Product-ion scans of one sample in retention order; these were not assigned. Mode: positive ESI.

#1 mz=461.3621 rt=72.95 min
444.288:3 443.331:22 405.318:6 403.412:3 321.220:34 307.167:42 303.171:77 289.960:2 289.117:100 287.775:3 255.213:3 167.077:3 155.085:57 148.972:10 141.076:75 113.062:8 99.085:31 83.099:8

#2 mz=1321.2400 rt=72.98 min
1304.349:16 1303.400:100 1302.656:17 1291.932:22 1285.224:12 1276.284:8 1263.421:17 1261.454:11 1249.087:13 1247.358:6 1221.333:6 1179.445:7 1139.083:6 1106.416:8 1082.097:6 1078.251:6 800.665:6 660.837:7

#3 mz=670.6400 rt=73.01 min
653.555:33 652.535:100 635.714:9 634.803:10 625.474:5 617.661:6 612.456:7 610.598:11 607.440:12 595.480:5 594.575:9 583.297:5 573.430:5 535.457:6 523.503:5 414.264:5 370.447:10 353.234:6

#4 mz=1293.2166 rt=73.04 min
1276.505:17 1275.418:100 1274.787:24 1263.868:11 1260.328:15 1250.411:21 1249.161:13 1243.568:12 1233.266:12 1231.978:15 1204.307:12 1193.312:14 1053.215:17 1041.863:41 1040.545:29 1039.807:15 971.592:11 656.700:19

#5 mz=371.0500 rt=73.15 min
355.080:63 353.158:38 328.972:100 274.313:23 260.239:34 259.182:67 258.262:38 244.230:61 243.191:25 234.240:29 220.238:22 216.232:28 195.001:22 190.217:24 161.080:27 149.065:24 147.059:35 135.010:33

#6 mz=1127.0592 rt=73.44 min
1110.151:100 1109.133:61 1108.251:27 1107.596:6 1091.790:6 1090.960:11 1082.292:12 1068.785:5 1067.213:19 1066.103:8 953.880:7 815.028:7 751.661:6 749.734:7 545.668:5 449.333:6 393.456:6 317.374:5

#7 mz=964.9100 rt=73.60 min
947.908:41 946.777:14 693.722:5 692.671:5 691.699:100 690.711:63 689.685:9 665.658:67 664.661:53 663.641:35 662.729:19 661.613:5 607.727:13 606.581:12 605.636:4 579.601:53 578.587:77 577.546:25

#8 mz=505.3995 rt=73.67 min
496.860:10 488.475:28 487.386:100 470.377:5 469.491:5 460.322:11 459.392:8 449.342:4 447.366:8 445.310:11 429.452:5 424.260:3 417.342:9 406.323:3 375.329:4 307.218:4 283.145:7 281.053:4

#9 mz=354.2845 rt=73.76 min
337.229:31 336.383:8 335.073:1 175.074:72 103.056:100

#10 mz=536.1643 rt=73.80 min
476.870:3 417.857:5 415.036:37 359.028:15 355.069:3 344.976:27 341.018:9 326.966:8 299.062:100 281.051:79 239.095:5 225.043:5 223.063:10 221.084:12 167.055:14 149.045:65 147.066:4 100.112:17

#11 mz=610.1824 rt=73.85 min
418.995:9 415.036:8 400.984:14 359.026:2 355.070:100 344.976:6 299.062:22 285.010:41 283.263:4 281.051:18 268.977:2 266.999:6 239.095:15 225.043:3 221.084:30 167.055:4 149.045:20 100.112:8

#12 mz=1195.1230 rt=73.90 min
1178.142:100 1177.281:17 1176.225:9 1160.380:2 1022.041:4 986.028:3 960.034:4 892.076:3 885.950:5 849.789:4 817.840:4 619.621:4 549.638:3 545.595:3 477.500:3 409.462:3 395.347:3 339.283:3

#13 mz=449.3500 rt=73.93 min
432.340:9 431.354:72 413.309:11 391.355:12 389.358:9 309.138:35 308.135:28 307.210:10 291.106:100 290.143:96 289.206:43 288.348:5 143.022:17 142.047:71 141.047:89 100.070:13 99.050:24 86.095:15

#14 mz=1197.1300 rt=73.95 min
1180.156:100 1179.205:45 1178.265:9 1161.297:5 1136.703:9 1134.365:6 1109.915:4 1024.176:4 955.947:5 941.000:7 939.958:6 886.935:4 818.956:4 751.806:3 682.801:3 671.503:4 415.409:4 341.350:3

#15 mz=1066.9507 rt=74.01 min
1050.168:69 1049.193:100 1048.513:19 1039.288:11 1030.958:11 1021.918:9 1009.286:9 1007.134:10 949.601:5 880.692:6 810.644:7 769.892:5 765.896:5 745.889:15 691.755:6 681.722:5 625.816:7 485.435:5

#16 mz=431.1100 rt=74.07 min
414.204:6 413.261:20 412.382:5 386.169:2 385.218:3 371.058:6 342.991:17 342.085:4 341.050:3 321.896:4 320.901:100 320.108:4 318.901:45 289.089:3 237.039:76 210.950:5 208.920:10 125.148:2

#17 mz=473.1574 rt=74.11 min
417.220:5 361.158:4 305.094:1 237.083:38 195.036:100 185.866:1 134.978:2 116.968:17 103.075:4 100.112:2

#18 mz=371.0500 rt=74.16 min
355.090:40 354.227:7 353.213:39 352.308:20 329.925:3 328.996:100 325.262:3 313.111:4 312.214:3 311.083:10 310.328:3 295.011:9 269.009:3 259.193:45 241.095:14 195.018:18 147.023:15 128.976:14

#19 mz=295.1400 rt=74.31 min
278.280:8 277.168:100 267.288:6 263.213:4 259.287:11 253.191:9 249.202:6 239.125:3 237.061:32 235.090:10 221.180:5 207.182:5 183.136:6 179.115:5 155.040:4 149.091:7 137.075:4 123.104:8

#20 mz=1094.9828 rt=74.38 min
1078.078:98 1077.177:100 1076.124:48 1062.180:12 1060.024:15 1058.976:24 1050.029:13 1048.975:12 1036.839:16 1035.219:19 1034.391:16 1006.036:12 982.828:13 964.441:18 797.921:25 795.764:26 773.995:17 599.448:26

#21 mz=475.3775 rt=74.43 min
458.347:10 457.385:78 419.212:100 363.248:12 335.240:10 321.191:13 317.152:16 307.227:16 303.093:25 289.177:22 239.125:9 238.073:13 236.970:12 169.180:13 155.174:13 140.956:23 113.111:10 99.135:13

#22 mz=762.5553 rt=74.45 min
607.393:3 551.327:13 495.265:21 439.203:4 186.077:1 185.077:3 184.073:100 125.000:5 100.112:89

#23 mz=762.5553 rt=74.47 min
745.821:10 744.769:21 743.970:3 727.822:3 726.900:2 704.624:2 702.964:4 663.493:100 607.314:8 507.186:3 506.199:3 505.224:2 431.257:2 355.178:2 284.170:2 283.047:3 282.088:2 184.106:19

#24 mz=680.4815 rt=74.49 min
672.652:3 663.542:24 662.496:100 646.786:4 645.587:7 644.657:2 635.641:3 624.413:27 623.525:6 622.503:4 620.667:4 617.639:2 608.557:4 607.596:2 606.436:6 568.571:3 567.707:2 550.400:2

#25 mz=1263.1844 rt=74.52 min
1247.314:100 1246.371:12 1245.451:4 1218.661:3 1203.988:4 1123.186:5 1023.109:6 954.861:4 886.968:4 748.900:4 613.617:3 543.633:4 531.783:4 482.587:4 477.521:4 463.449:3 409.486:4 299.322:3

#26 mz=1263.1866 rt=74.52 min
1246.205:100 1245.475:12 1244.332:4 1022.054:5 953.947:5 803.958:5 737.718:5 681.736:5 613.753:4 545.487:6 481.398:4 463.481:4 461.495:6 415.477:4 347.425:5 339.391:4 313.262:4 285.151:4

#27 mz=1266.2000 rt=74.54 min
1249.243:100 1248.163:31 1230.512:5 1221.405:4 1205.650:4 1192.310:7 1178.404:9 1167.165:4 1093.197:8 1070.005:4 894.004:4 859.859:4 852.945:4 851.826:7 749.771:4 614.940:4 600.467:4 490.656:4

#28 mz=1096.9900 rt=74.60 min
1080.174:100 1079.217:44 1078.502:11 1062.160:11 1061.169:5 1039.195:4 1037.092:5 1036.115:4 825.742:17 823.975:4 800.937:4 799.873:53 798.779:4 797.845:70 686.175:4 603.452:4 601.556:67 573.621:10

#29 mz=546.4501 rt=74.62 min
529.414:31 528.466:20 527.771:2 511.269:9 504.857:2 501.498:2 500.550:2 490.359:4 487.515:2 486.366:5 483.459:2 472.377:2 470.471:2 465.441:2 448.368:4 447.340:100 446.412:7 289.153:2

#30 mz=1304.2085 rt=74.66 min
1296.419:9 1288.346:23 1287.485:100 1286.719:28 1270.529:12 1269.432:14 1262.327:7 1248.605:9 1246.568:9 1243.449:10 1241.595:7 1212.497:8 1191.374:7 1176.948:8 1021.265:6 916.932:8 868.808:7 531.357:7

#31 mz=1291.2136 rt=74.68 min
1287.628:6 1274.350:14 1273.309:100 1272.306:12 1255.512:8 1249.246:10 1245.498:6 1234.054:7 1233.161:9 1232.270:9 1231.337:11 1203.404:12 1147.247:6 1140.907:7 1138.908:7 1037.993:9 773.646:10 576.512:7

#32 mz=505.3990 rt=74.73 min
497.106:10 488.409:19 487.465:100 486.716:4 470.308:3 469.487:8 460.399:8 459.326:9 447.439:9 445.383:14 431.447:5 429.149:4 417.215:4 407.453:3 333.375:5 210.966:4 193.210:4 123.118:3

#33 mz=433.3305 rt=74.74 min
416.256:5 415.406:14 375.217:2 373.252:2 322.923:22 320.948:31 318.916:6 307.158:23 293.191:31 289.104:94 275.073:100 210.854:3 208.989:3 148.972:14 141.082:66 127.048:63 99.102:15 85.099:32

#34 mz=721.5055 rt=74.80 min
704.823:29 703.742:100 702.871:48 685.931:7 679.422:5 676.303:5 665.610:3 663.756:5 661.515:24 647.325:4 643.448:5 633.441:4 595.609:5 590.454:4 589.363:4 533.421:6 465.386:6 184.055:8

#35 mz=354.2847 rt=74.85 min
337.218:30 336.354:9 335.411:1 175.032:69 103.030:100 100.120:1

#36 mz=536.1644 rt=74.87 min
476.870:13 417.857:15 415.037:47 359.028:16 358.845:4 344.976:21 341.018:11 326.966:7 320.920:3 299.062:100 281.051:85 239.095:5 223.063:12 221.084:12 167.055:13 149.045:60 147.066:5 100.112:14

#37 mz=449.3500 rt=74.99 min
432.370:6 431.418:76 391.432:6 389.359:11 309.180:29 308.205:29 307.265:7 291.191:100 290.196:97 289.134:44 149.078:6 143.121:16 142.127:65 141.115:79 100.112:11 99.076:21 86.117:12 85.114:24

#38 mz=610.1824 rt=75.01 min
418.996:7 415.037:9 400.985:11 373.082:1 355.070:100 344.977:5 326.967:2 299.062:20 285.010:31 283.263:4 281.051:15 266.998:5 239.095:14 225.043:2 221.084:28 167.056:4 149.045:18 100.112:7

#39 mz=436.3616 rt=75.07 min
419.400:9 418.400:31 417.409:3 401.320:4 400.382:2 391.290:100 390.358:8 378.366:3 376.310:4 373.249:3 348.236:2 337.290:2 324.968:5 323.996:4 322.824:8 123.098:2 100.068:78 99.096:2

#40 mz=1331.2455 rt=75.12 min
1315.353:100 1314.631:26 1313.510:8 1272.297:5 1245.283:4 1159.176:5 1091.273:5 1028.970:7 1023.068:5 893.008:4 818.848:6 792.649:4 724.672:4 617.666:5 423.485:5 395.393:6 327.390:4 299.303:5

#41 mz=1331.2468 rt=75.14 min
1314.293:100 1313.325:21 1312.546:8 1218.325:5 1158.220:5 1108.043:4 1093.834:4 985.989:4 885.996:4 817.767:5 781.886:4 619.706:4 545.566:4 531.732:4 415.457:5 409.341:7 395.375:5 341.330:4

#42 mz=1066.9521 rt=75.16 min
1050.636:5 1049.996:100 1049.271:58 1048.534:17 1032.302:9 1031.049:4 1027.471:4 1022.417:5 1021.242:4 1010.302:5 1008.147:5 979.304:8 900.021:10 793.785:67 603.599:14 537.596:19 399.354:6 269.231:4

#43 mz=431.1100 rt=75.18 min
414.230:4 413.298:25 395.347:3 386.223:3 373.281:3 371.210:7 343.012:17 341.035:3 321.806:7 320.890:100 319.845:3 318.879:52 307.233:4 289.170:4 237.048:66 210.960:6 208.848:9 125.049:3

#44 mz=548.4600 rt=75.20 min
531.414:53 530.481:100 529.733:15 513.395:7 512.447:15 506.363:7 503.429:11 493.374:6 491.388:6 490.487:12 488.556:20 487.523:7 475.499:15 449.393:52 448.443:22 418.320:10 306.155:10 305.094:10

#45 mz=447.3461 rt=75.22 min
431.051:1 429.428:1 307.154:28 289.819:1 289.043:100 287.271:2 148.962:5 141.031:62 99.078:14 85.094:17

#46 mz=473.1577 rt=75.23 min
424.021:1 417.217:8 381.791:1 361.158:5 340.421:1 320.918:1 294.343:1 237.083:37 195.036:100 167.155:1 140.904:1 134.978:3 116.968:18 104.881:1 103.075:5 100.112:4

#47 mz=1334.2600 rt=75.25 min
1317.446:100 1316.641:35 1315.810:17 1299.373:5 1287.419:4 1277.536:4 1276.486:6 1274.476:15 1235.141:6 1099.119:4 1029.402:5 887.121:4 879.024:4 819.917:4 757.812:6 620.649:4 614.729:4 443.293:4

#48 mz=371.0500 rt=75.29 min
371.054:5 353.043:4 329.007:12 310.997:10 295.001:2 268.950:9 252.954:2 237.083:1 195.036:100 192.897:2 184.855:1 161.030:2 159.015:3 118.983:2 116.968:15 106.086:2

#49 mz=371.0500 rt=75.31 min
355.027:47 354.163:6 353.186:42 352.303:12 329.000:100 325.154:4 313.139:6 310.877:15 295.012:14 268.793:5 259.121:70 241.118:20 194.988:22 147.033:18 128.964:22 111.018:5 106.138:4 100.112:6

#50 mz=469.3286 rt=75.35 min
460.945:8 452.363:46 451.343:100 450.439:27 433.399:13 424.294:8 423.241:6 411.325:11 409.404:15 406.282:5 370.324:5 369.182:5 353.324:5 329.170:57

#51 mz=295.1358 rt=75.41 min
278.193:9 277.172:100 276.195:4 267.239:5 263.245:4 259.183:11 253.099:6 249.223:7 237.087:36 235.092:11 207.116:5 197.149:4 179.118:4 177.174:6 151.082:5 149.062:9 137.134:5 123.039:7

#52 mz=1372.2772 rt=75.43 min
1355.854:28 1354.404:100 1353.591:46 1349.778:22 1342.267:30 1334.321:24 1331.501:12 1328.503:17 1315.809:16 1312.720:16 1294.379:17 1105.280:23 1086.875:21 1070.323:18 962.879:18 941.283:20 839.712:19 584.853:26

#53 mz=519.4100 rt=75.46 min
510.983:6 503.246:10 502.376:26 501.424:100 500.674:6 483.294:11 477.424:7 474.326:8 462.397:5 461.352:11 459.404:11 420.302:6 419.333:6 379.196:6 321.280:7 281.050:5 195.076:5 123.084:7

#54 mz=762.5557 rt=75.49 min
744.794:2 663.454:2 607.391:9 551.328:16 495.266:8 186.077:1 185.077:3 184.073:75 125.000:2 100.112:100

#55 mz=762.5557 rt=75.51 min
745.793:13 744.797:31 743.905:9 728.808:1 727.829:2 726.861:2 717.870:3 716.788:1 702.185:2 664.496:3 663.455:100 607.505:7 577.581:2 506.264:1 505.179:1 283.048:2 282.056:1 183.982:17

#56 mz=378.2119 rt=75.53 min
361.158:53 360.231:100 343.213:11 342.401:11 334.170:8 333.342:21 320.321:13 318.235:25 315.184:9 279.256:8 169.122:10 155.108:11 123.085:19 115.096:17 113.022:11 100.098:33 99.082:16 97.094:21

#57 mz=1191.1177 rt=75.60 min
1174.463:2 1173.700:6 1172.792:9 1155.698:2 1078.418:1 930.742:1 925.484:1 917.986:37 890.002:100

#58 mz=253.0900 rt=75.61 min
235.167:5 235.146:2 217.159:3 211.153:2 211.031:18 195.101:2 195.035:3 193.002:2 168.984:100 150.974:4 149.132:2 132.963:14 126.937:12 123.081:3 116.968:4 109.101:3 108.927:42 100.112:5

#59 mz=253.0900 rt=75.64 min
236.074:5 235.208:55 217.163:11 211.041:100 207.151:9 197.130:6 195.081:12 193.072:20 183.164:2 179.141:3 177.077:3 169.005:8 165.161:2 150.980:4 123.058:2 115.079:2 113.148:2 109.144:2

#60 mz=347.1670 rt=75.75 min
330.218:31 329.221:100 310.699:5 305.202:11 303.336:10 301.286:11 291.188:6 289.206:8 287.188:16 275.197:6 237.161:15 235.254:6 231.130:8 203.149:5 189.151:7 151.120:10 139.114:5 123.007:7

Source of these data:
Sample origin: Mus musculus
Mass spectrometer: LTQ Orbitrap Velos
Preparation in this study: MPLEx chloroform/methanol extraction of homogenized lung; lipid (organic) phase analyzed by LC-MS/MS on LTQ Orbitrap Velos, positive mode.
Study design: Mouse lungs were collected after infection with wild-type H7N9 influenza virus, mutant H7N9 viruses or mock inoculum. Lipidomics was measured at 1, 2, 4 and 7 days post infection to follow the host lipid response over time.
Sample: material: lung; time: 2 days; method: lipidomics LC-MS/MS positive mode, LTQ Orbitrap Velos
Data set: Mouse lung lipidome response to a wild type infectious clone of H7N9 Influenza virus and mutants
